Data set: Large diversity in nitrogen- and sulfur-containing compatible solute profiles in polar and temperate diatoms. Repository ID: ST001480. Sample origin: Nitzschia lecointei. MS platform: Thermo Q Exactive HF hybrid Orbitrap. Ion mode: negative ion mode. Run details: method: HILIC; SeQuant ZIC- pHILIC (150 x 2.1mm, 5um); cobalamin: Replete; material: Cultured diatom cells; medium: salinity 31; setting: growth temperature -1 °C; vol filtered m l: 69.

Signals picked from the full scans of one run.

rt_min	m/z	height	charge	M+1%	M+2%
11.30	60.982	8.7e5	-	-	-
11.32	106.040	4.9e6	-	-	-
11.32	107.035	1.5e6	-	-	-
11.32	61.000	1.2e6	-	-	-
11.35	351.041	1.7e6	-	-	-
11.35	346.056	1.1e6	1	14	-
11.39	60.967	8.4e5	-	-	-
11.42	317.055	7.9e6	1	10	4
11.44	60.983	1.3e6	-	-	-
11.46	106.040	7.0e6	-	-	-
11.46	107.035	2.1e6	-	-	-
11.46	132.056	1.4e6	-	-	-
11.48	60.008	1.8e6	1	11	-
11.50	146.045	5.5e7	1	6	1
11.50	128.034	8.3e6	1	6	-
11.50	102.055	8.0e6	1	5	-
11.50	403.149	2.0e6	1	17	-
11.54	256.096	4.8e6	1	9	-
11.54	109.040	1.1e6	-	-	-
11.56	171.006	1.8e7	1	3	1
11.56	318.096	1.2e7	1	11	2
11.56	197.022	4.7e6	1	6	-
11.56	78.958	1.6e6	-	-	-
11.57	164.011	1.3e6	-	-	-
11.59	329.031	2.3e6	1	10	-
11.65	60.983	1.2e6	-	-	-
11.68	214.070	2.0e6	-	-	-
11.69	214.048	4.2e6	1	5	-
11.69	61.000	1.2e6	-	-	-
11.71	133.033	8.8e5	-	-	-
11.74	88.039	2.2e6	-	-	-
11.75	132.029	1.9e7	-	-	-
11.75	60.967	1.1e6	-	-	-
11.78	117.018	1.2e6	-	-	-
11.78	61.017	8.6e5	-	-	-
11.80	486.187	1.8e6	-	-	-
11.81	353.149	5.9e6	-	-	-
11.81	147.029	9.7e5	-	-	-
11.81	352.146	9.2e5	-	-	-
11.86	145.013	5.1e6	1	7	-
